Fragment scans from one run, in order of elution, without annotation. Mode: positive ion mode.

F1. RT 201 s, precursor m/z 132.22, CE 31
86.12 [100]

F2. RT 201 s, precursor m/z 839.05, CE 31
569.28 [5] | 599.35 [19] |
600.37 [5] | 672.30 [4] |
681.54 [20] | 686.38 [36] |
687.34 [11] | 717.12 [7] |
721.75 [5] | 722.41 [6] |
729.32 [6] | 731.02 [87] |
758.46 [5] | 766.62 [12] |
771.86 [8] | 780.63 [100] |
781.59 [5] | 785.35 [4]

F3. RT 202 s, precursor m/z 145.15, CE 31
85.10 [100] | 86.09 [6] |
99.13 [4] | 103.16 [5] |
127.04 [50]

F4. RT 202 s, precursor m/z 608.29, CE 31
221.08 [1] | 265.07 [1] |
309.11 [2] | 352.99 [2] |
397.12 [3] | 441.17 [1] |
485.21 [2] | 503.21 [2] |
547.35 [2] | 573.13 [1] |
591.25 [100]

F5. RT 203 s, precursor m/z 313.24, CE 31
91.16 [2] | 149.14 [4] |
204.31 [1] | 205.04 [8] |
214.26 [1] | 238.49 [1] |
255.09 [4] | 267.06 [1] |
268.18 [1] | 285.30 [1] |
286.19 [2] | 294.11 [2] |
295.19 [5] | 296.13 [75] |
296.92 [2] | 304.58 [100]

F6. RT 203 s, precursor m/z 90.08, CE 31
57.22 [3] | 59.24 [1] |
60.32 [10] | 61.44 [45] |
62.11 [79] | 72.11 [100] |
73.16 [5] | 74.61 [1] |
90.18 [3]

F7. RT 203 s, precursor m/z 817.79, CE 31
319.16 [51] | 330.21 [12] |
387.22 [43] | 447.20 [27] |
448.27 [10] | 583.33 [62] |
584.36 [15] | 594.15 [15] |
649.22 [16] | 657.86 [15] |
696.40 [16] | 731.42 [12] |
749.58 [13] | 758.62 [100] |
759.65 [29] | 760.68 [14] |
799.27 [36] | 800.23 [44]

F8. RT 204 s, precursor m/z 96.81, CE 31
55.13 [9] | 55.99 [5] |
67.18 [8] | 68.20 [15] |
69.12 [100] | 79.07 [35] |
79.96 [5] | 81.32 [6] |
96.92 [2]

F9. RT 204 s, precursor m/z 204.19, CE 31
158.11 [71] | 185.96 [100]

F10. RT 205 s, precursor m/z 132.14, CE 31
86.22 [100]

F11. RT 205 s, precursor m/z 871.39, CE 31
513.23 [23] | 517.91 [100] |
518.59 [49] | 596.14 [24] |
645.39 [40] | 665.44 [32] |
666.23 [23] | 684.81 [38] |
708.54 [23] | 737.03 [26] |
801.79 [27] | 820.03 [60] |
821.63 [25] | 824.54 [76] |
825.24 [57] | 839.20 [26] |
846.66 [48] | 850.75 [71]

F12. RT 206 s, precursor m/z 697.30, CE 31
396.18 [4] | 414.13 [7] |
513.31 [6] | 518.07 [10] |
594.64 [5] | 595.57 [8] |
601.40 [4] | 637.12 [5] |
644.86 [10] | 645.52 [5] |
656.55 [7] | 659.26 [4] |
660.04 [100] | 665.34 [19] |
666.21 [13] | 670.43 [6] |
671.76 [7] | 684.94 [8]

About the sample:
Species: Rattus norvegicus
MS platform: Thermo Q Exactive Orbitrap
Material: brain tissue
Method: positive mode, reversed phase C18-PFP
Sample: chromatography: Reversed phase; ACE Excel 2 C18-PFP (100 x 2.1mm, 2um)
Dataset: Cocaine administration and withdrawal
Repository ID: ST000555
